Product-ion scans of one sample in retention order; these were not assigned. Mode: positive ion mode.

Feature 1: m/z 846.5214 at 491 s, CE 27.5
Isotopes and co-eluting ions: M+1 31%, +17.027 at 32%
# Ion m/z	Rel. Int.
86.097	43
91.951	57
94.939	6
104.948	6
146.982	88
184.074	47
186.926	5
222.015	13
266.750	6
284.983	8
343.420	6
420.515	7
573.488	21
595.387	10
595.472	100
719.468	38
778.532	24

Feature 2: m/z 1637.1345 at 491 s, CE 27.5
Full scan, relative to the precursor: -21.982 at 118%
# Ion m/z	Rel. Int.
119.343	22
125.639	24
146.982	100
216.575	28
221.782	33
226.887	33
261.333	32
261.648	36
350.717	30
507.904	38
621.490	79
671.504	67
672.513	44
752.903	42
939.269	43
1613.342	46

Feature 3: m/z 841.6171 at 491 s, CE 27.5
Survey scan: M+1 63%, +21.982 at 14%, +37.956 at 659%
# Ion m/z	Rel. Int.
86.097	18
91.951	100
125.112	19
184.074	70
332.093	21
606.026	24
779.266	31

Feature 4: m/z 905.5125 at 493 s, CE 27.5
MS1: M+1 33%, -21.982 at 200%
# Ion m/z	Rel. Int.
82.000	3
87.116	3
89.060	8
91.948	7
91.954	10
118.844	4
133.087	4
139.123	3
146.983	4
286.991	100
305.002	7
309.278	4
743.459	4
905.514	18

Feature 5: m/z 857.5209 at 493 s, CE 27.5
# Ion m/z	Rel. Int.
86.097	5
91.951	2
184.074	100
185.077	12
283.020	6

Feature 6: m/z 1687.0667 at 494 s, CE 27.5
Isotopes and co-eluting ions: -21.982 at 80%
# Ion m/z	Rel. Int.
146.982	100
155.641	35
194.716	36
204.453	35
314.139	45
386.005	51
442.394	46
476.506	51
501.497	47
621.487	86
804.550	69

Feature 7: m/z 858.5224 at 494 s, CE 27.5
# Ion m/z	Rel. Int.
86.097	6
91.953	4
125.000	2
184.074	100
185.077	15
186.079	4
283.019	6

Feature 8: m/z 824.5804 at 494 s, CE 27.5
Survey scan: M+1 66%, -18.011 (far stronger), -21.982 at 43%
# Ion m/z	Rel. Int.
91.949	5
91.954	9
104.107	9
173.801	5
184.074	100
327.949	6
357.223	4
583.467	8

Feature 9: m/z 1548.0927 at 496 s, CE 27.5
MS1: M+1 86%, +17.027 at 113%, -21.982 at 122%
# Ion m/z	Rel. Int.
119.034	17
146.982	65
184.073	81
201.366	19
228.711	21
273.231	22
427.270	28
583.476	35
595.477	44
599.509	33
615.808	40
621.489	100
661.521	30
670.453	28
707.477	37
745.491	32
766.539	47

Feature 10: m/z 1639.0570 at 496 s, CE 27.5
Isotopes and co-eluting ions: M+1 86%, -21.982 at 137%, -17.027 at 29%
# Ion m/z	Rel. Int.
116.935	11
146.982	32
184.074	100
189.326	15
208.606	15
221.542	15
307.447	16
348.775	14
352.605	16
595.474	52
633.637	17
719.469	36
721.349	18
778.531	33

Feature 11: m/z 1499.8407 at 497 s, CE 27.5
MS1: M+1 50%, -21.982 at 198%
# Ion m/z	Rel. Int.
105.112	3
137.047	3
184.074	100
391.449	4
744.559	4
779.361	4
989.667	6
1191.752	20
1192.754	70
1450.004	4
1455.845	6

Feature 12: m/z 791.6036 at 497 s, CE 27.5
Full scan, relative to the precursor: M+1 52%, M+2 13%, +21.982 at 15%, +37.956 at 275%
# Ion m/z	Rel. Int.
86.097	6
91.949	8
91.955	3
136.968	2
146.982	6
184.074	100
608.475	4

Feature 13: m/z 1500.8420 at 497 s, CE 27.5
# Ion m/z	Rel. Int.
106.017	2
125.000	2
137.785	2
184.074	100
185.077	5
190.569	2
259.782	3
363.151	3
553.563	3
646.704	3
1192.738	10
1193.763	19

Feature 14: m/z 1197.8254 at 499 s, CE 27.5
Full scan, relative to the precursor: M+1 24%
# Ion m/z	Rel. Int.
91.951	58
219.175	61
220.179	49
563.232	47
564.233	93
565.237	100
566.238	28
620.297	55
621.298	61
622.296	21
676.361	52
677.362	61
678.361	30
731.291	18
732.297	17
732.416	26
733.428	63
734.425	36
789.482	19
790.486	17
846.545	18
901.608	16

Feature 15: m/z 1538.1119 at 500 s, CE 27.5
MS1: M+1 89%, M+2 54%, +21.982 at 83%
# Ion m/z	Rel. Int.
125.000	3
146.982	3
184.074	100
693.023	2
753.742	2
1124.823	2

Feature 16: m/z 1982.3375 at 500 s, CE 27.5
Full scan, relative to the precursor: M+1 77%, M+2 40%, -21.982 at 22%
# Ion m/z	Rel. Int.
136.021	4
146.982	40
151.051	5
151.242	5
170.999	6
184.074	15
212.553	5
258.865	6
287.428	6
296.154	7
351.974	8
595.472	11
599.509	26
621.485	100
622.493	23
645.487	12
745.478	39
746.486	14
769.503	9
804.549	38
805.556	16
1498.625	10

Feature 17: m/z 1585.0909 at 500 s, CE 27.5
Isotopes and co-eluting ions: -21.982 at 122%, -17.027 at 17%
# Ion m/z	Rel. Int.
146.982	63
150.201	6
184.074	8
198.089	7
231.657	6
595.473	72
596.477	35
623.505	14
645.486	100
646.489	52
666.486	9
719.468	31
720.471	13
769.484	25
770.489	19
778.544	20
779.544	10
828.563	13
828.721	9
829.560	12
1046.372	9
1284.884	9

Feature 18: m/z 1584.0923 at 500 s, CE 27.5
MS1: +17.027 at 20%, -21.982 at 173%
# Ion m/z	Rel. Int.
146.982	45
147.115	4
150.739	3
159.716	3
162.157	4
184.074	10
198.089	10
206.647	4
300.975	5
397.101	6
461.877	6
542.490	8
543.498	8
573.491	15
595.472	70
623.507	14
645.486	100
666.481	10
719.461	42
769.476	41
778.541	22
828.557	15

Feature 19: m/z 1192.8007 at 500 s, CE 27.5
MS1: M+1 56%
# Ion m/z	Rel. Int.
87.954	4
91.948	7
91.954	20
203.107	8
223.751	4
259.170	100
330.849	4
442.411	4
474.333	4
542.488	7

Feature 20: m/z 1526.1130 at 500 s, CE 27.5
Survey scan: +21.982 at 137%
# Ion m/z	Rel. Int.
184.074	100
496.664	4
580.040	5
646.292	4
834.147	4
883.423	4
926.381	4
941.319	4
1212.961	5

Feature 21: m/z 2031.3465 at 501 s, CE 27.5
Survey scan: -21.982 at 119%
# Ion m/z	Rel. Int.
146.982	40
221.826	16
240.826	16
276.278	18
322.192	17
405.905	21
492.115	22
542.492	31
645.493	55
671.502	100
769.480	23
854.574	34
942.868	29

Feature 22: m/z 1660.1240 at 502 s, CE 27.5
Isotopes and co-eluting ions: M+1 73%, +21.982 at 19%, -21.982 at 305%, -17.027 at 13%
# Ion m/z	Rel. Int.
146.982	29
184.074	8
184.564	7
184.675	7
198.090	8
203.387	6
237.302	6
266.292	7
289.213	9
322.846	7
444.237	8
444.910	8
645.487	100
646.491	10
671.502	97
769.360	9
769.475	43
776.433	9
795.497	25
828.556	27
851.231	10
854.575	13

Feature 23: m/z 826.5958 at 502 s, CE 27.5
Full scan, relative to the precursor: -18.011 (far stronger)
# Ion m/z	Rel. Int.
86.097	5
91.954	3
184.074	100
309.282	2

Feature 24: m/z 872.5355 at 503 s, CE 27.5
# Ion m/z	Rel. Int.
91.948	55
91.954	100
309.280	58
473.406	26
547.886	27
621.482	37

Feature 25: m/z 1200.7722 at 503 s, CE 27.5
# Ion m/z	Rel. Int.
91.953	100
115.102	16
124.841	15
645.490	22
1200.778	36

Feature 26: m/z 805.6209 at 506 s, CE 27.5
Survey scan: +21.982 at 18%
# Ion m/z	Rel. Int.
86.097	5
91.949	5
184.074	100

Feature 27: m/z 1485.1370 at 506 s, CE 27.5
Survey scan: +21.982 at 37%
# Ion m/z	Rel. Int.
104.107	2
125.000	3
184.074	100
185.077	6

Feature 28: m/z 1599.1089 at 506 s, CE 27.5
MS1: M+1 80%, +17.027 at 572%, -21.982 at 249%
# Ion m/z	Rel. Int.
146.982	34
153.980	9
172.009	9
182.376	9
184.074	100
190.713	11
209.661	9
266.066	11
285.990	13
326.965	14
435.406	14
542.493	89
609.492	26
610.499	20
645.488	90
646.494	40
666.485	75
725.561	31
769.478	31
828.556	24
1185.127	19

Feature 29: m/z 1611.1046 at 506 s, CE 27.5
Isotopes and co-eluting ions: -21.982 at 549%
# Ion m/z	Rel. Int.
125.000	3
146.982	13
162.141	2
184.074	100
198.090	5
224.074	2
387.488	3
595.470	5
621.487	15
622.487	8
623.509	5
645.487	23
646.496	13
666.495	5
745.485	8
746.498	4
769.488	10
804.564	6
829.570	6
980.290	4
1133.575	4
1582.418	5

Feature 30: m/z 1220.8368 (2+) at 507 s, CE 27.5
# Ion m/z	Rel. Int.
180.476	13
184.074	100
184.087	19
244.353	13
288.513	14
645.485	79
646.496	50
664.745	19
769.476	35
821.707	22
828.550	24
986.788	20

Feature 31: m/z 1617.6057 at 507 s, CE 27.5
# Ion m/z	Rel. Int.
125.000	3
146.981	5
184.074	100
185.078	18
186.079	10
198.089	3
355.362	2
397.535	2
542.493	9
543.497	3
645.489	19
646.488	9
666.484	6
699.521	3
725.550	2
769.479	10
770.486	5
809.589	3
828.560	3
829.563	3
1006.934	2
1037.386	2

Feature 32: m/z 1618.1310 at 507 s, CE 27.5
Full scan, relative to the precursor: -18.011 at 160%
# Ion m/z	Rel. Int.
138.113	3
141.877	4
146.982	12
147.459	4
154.741	4
184.074	100
185.077	19
186.077	12
433.456	6
542.494	23
543.497	8
645.488	38
646.492	24
647.498	7
666.489	14
769.483	15
770.482	8
778.501	7
828.557	10
829.561	8
947.570	7
1600.947	8

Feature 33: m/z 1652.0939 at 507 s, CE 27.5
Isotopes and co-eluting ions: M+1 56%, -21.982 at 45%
# Ion m/z	Rel. Int.
140.372	30
146.982	46
184.075	64
216.141	44
542.491	56
645.497	100
646.482	54
769.492	76
1064.066	56
1130.061	68

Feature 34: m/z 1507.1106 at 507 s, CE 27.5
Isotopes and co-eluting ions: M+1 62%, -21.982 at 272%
# Ion m/z	Rel. Int.
124.748	14
146.983	28
184.074	27
212.191	14
542.494	82
621.488	34
666.484	100
725.559	20
748.674	18
1180.006	20
1466.068	21
1493.753	17

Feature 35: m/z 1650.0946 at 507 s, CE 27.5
# Ion m/z	Rel. Int.
118.955	38
120.867	33
184.074	100
184.916	45
202.125	51
235.245	46
331.627	57
341.051	63
593.691	67
621.092	66
642.913	66
645.485	83
1096.417	77
1611.797	82
1618.350	88

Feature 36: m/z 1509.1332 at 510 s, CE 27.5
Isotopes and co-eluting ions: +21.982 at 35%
# Ion m/z	Rel. Int.
125.000	3
184.074	100

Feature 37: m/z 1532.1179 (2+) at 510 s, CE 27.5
# Ion m/z	Rel. Int.
542.492	80
542.578	2
543.496	40
623.505	4
624.510	3
645.488	56
646.491	38
666.485	100
667.489	54
668.491	2
725.559	64
726.562	36
769.481	38
770.484	27
828.553	35
829.556	27

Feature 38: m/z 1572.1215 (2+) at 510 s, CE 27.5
# Ion m/z	Rel. Int.
226.649	8
265.375	7
542.492	56
543.499	17
550.331	14
571.195	9
623.506	13
645.485	100
646.490	31
666.488	61
667.497	19
684.201	10
725.561	47
769.482	68
770.483	12
806.577	28
807.577	12
828.554	73
829.558	19
1572.122	16
2074.884	13
2105.520	11

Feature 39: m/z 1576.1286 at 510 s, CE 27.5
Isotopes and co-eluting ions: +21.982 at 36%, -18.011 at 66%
# Ion m/z	Rel. Int.
125.000	2
184.074	100
185.077	6
198.089	2
542.493	4

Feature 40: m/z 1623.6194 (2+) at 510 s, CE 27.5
# Ion m/z	Rel. Int.
247.123	9
252.401	8
388.060	10
542.490	12
550.336	10
623.513	13
645.487	100
646.495	35
769.483	51
770.490	33
806.568	12
817.318	11
828.561	58
829.553	31
1722.336	12
2547.769	13

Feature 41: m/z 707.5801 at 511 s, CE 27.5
# Ion m/z	Rel. Int.
86.097	4
184.074	100
185.077	17
186.078	3

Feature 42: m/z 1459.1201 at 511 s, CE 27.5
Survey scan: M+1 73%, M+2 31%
# Ion m/z	Rel. Int.
184.074	100
205.765	4
222.831	4
224.067	3
224.898	4
278.912	5
339.381	4
383.436	5
446.787	4
509.514	5
1036.768	5

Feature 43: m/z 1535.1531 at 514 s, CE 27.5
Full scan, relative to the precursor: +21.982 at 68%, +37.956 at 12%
# Ion m/z	Rel. Int.
125.000	4
146.982	3
184.074	100
543.492	2
645.486	3

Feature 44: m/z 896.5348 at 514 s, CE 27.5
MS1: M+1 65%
# Ion m/z	Rel. Int.
86.097	24
91.949	10
91.955	4
146.982	42
182.944	2
513.238	3
623.503	9
645.488	100
701.548	3
769.481	29
828.557	14

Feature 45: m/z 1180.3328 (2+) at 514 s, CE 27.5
# Ion m/z	Rel. Int.
164.980	3
182.956	4
221.792	4
311.374	4
542.493	77
543.497	19
577.563	11
623.512	11
624.522	6
645.486	100
646.491	29
666.487	76
667.496	22
701.565	19
725.560	39
726.565	12
769.480	55
770.487	13
828.551	37
829.562	14
1500.927	7
1758.578	7

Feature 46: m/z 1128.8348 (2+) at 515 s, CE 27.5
# Ion m/z	Rel. Int.
309.279	5
340.618	5
456.249	6
542.493	100
543.497	27
565.222	6
587.627	7
645.486	28
646.492	13
666.485	98
667.488	32
701.562	14
725.559	69
726.565	14
760.634	7
769.481	17
828.550	11
1771.414	8
2094.674	9

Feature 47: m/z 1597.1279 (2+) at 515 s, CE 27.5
# Ion m/z	Rel. Int.
542.495	53
543.498	41
577.568	16
645.484	100
646.487	73
666.489	84
667.492	39
671.505	62
672.513	21
701.564	21
725.560	59
726.565	21
760.638	25
769.481	76
770.481	44
795.498	25
796.502	21
828.556	39
829.556	29
854.576	20
1460.106	17
1962.077	16

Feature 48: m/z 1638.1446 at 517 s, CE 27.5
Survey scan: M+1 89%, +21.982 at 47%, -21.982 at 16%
# Ion m/z	Rel. Int.
125.000	4
184.074	100
185.077	5

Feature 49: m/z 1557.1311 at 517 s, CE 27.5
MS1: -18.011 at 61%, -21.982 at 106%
# Ion m/z	Rel. Int.
115.025	3
115.468	3
146.981	18
148.455	3
184.073	16
542.491	100
577.566	13
649.515	6
666.484	87
671.502	61
725.556	25
795.496	17
854.561	11
1003.066	7
1015.256	7

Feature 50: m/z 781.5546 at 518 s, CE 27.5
# Ion m/z	Rel. Int.
86.097	4
91.954	4
184.074	100
185.077	12
212.106	4

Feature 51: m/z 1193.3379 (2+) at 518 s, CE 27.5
# Ion m/z	Rel. Int.
267.796	12
292.767	14
542.490	100
577.566	46
612.591	14
645.486	67
646.492	18
666.483	83
667.491	22
671.505	67
701.559	54
702.564	23
725.559	58
733.143	16
760.636	33
769.478	18
795.505	29
828.559	28
854.581	26
1042.782	17
1407.363	19
1671.668	18

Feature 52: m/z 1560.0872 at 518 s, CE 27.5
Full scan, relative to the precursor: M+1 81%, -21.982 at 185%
# Ion m/z	Rel. Int.
146.982	87
184.074	74
198.090	20
296.642	19
381.204	18
508.233	20
542.490	43
543.499	44
571.472	46
577.566	57
645.491	100
657.055	20
666.490	33
671.505	55
672.507	24
695.462	30
701.559	52
754.539	25
769.492	44
795.486	33
1237.719	25
1339.942	35

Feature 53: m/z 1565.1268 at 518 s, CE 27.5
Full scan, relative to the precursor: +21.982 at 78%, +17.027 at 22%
# Ion m/z	Rel. Int.
125.000	3
128.577	2
137.635	2
146.981	6
184.074	100
185.077	7
200.809	3
240.799	4
306.248	3
321.004	3
491.310	4
516.740	4
576.563	8
577.564	8
645.481	5
701.559	8
916.323	4
1067.035	4
1359.126	5

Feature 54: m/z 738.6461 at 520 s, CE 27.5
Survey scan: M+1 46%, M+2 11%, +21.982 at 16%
# Ion m/z	Rel. Int.
86.097	4
184.074	100

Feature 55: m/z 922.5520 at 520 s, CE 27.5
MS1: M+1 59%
# Ion m/z	Rel. Int.
86.097	30
91.949	11
91.955	8
146.982	39
159.952	4
428.362	4
442.799	3
649.515	12
671.502	100
795.498	26
854.564	11

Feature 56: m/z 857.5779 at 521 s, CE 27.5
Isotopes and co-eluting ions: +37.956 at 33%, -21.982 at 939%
# Ion m/z	Rel. Int.
86.097	23
91.951	35
146.982	34
148.986	15
174.812	8
184.074	100
301.179	9
303.271	9
548.905	9
673.515	10
674.514	49
838.524	11

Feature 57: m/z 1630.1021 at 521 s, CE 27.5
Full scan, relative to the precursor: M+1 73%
# Ion m/z	Rel. Int.
146.982	15
184.074	100
282.108	14
302.036	10
483.542	16
577.566	24
633.303	16
701.557	22
854.567	18
1188.601	16
1247.747	16

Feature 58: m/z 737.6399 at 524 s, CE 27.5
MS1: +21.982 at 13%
# Ion m/z	Rel. Int.
86.097	4
184.074	100

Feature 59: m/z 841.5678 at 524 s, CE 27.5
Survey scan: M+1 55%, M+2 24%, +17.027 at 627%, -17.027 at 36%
# Ion m/z	Rel. Int.
66.291	21
78.777	19
84.162	18
90.562	20
91.948	72
91.954	100
102.606	22
116.588	23
184.074	69

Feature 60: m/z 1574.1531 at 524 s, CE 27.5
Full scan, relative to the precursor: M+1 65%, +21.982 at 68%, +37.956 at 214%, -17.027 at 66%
# Ion m/z	Rel. Int.
125.000	2
146.982	9
184.074	100
571.476	4
609.487	2
621.486	13
622.494	5
701.560	3
745.482	6
792.578	3
804.555	3

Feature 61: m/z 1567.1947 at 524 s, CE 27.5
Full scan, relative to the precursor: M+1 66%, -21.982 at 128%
# Ion m/z	Rel. Int.
125.000	3
184.074	100
185.077	14
186.078	4
198.090	2

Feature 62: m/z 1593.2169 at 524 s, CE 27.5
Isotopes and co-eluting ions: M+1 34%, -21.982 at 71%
# Ion m/z	Rel. Int.
125.000	6
146.982	24
184.074	100
185.077	14
197.766	6
201.331	6
213.613	6
242.360	8
265.684	6
281.866	7
313.275	12
507.035	11
621.487	51
622.491	18
623.490	9
671.503	13
701.556	14
745.478	17
746.478	9
756.511	9
804.555	18
884.538	11

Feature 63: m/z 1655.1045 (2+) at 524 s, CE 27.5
# Ion m/z	Rel. Int.
226.564	5
237.702	4
241.347	5
243.409	4
336.289	5
336.615	5
352.776	5
384.648	6
585.202	7
621.486	100
622.490	47
745.483	47
746.485	42
760.621	7
782.577	11
804.556	79
805.557	59
882.924	6
1490.683	7
2198.015	8

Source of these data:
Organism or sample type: Mus musculus
Mass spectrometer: Thermo Q Exactive Orbitrap
This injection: treatment: vehicle; medium: high-fat diet; material: blood plasma; sample source: Plasma; chromatography: Reversed phase; Thermo Acclaim C30 (150 x 2.1mm,3um); diet: HFD
Dataset: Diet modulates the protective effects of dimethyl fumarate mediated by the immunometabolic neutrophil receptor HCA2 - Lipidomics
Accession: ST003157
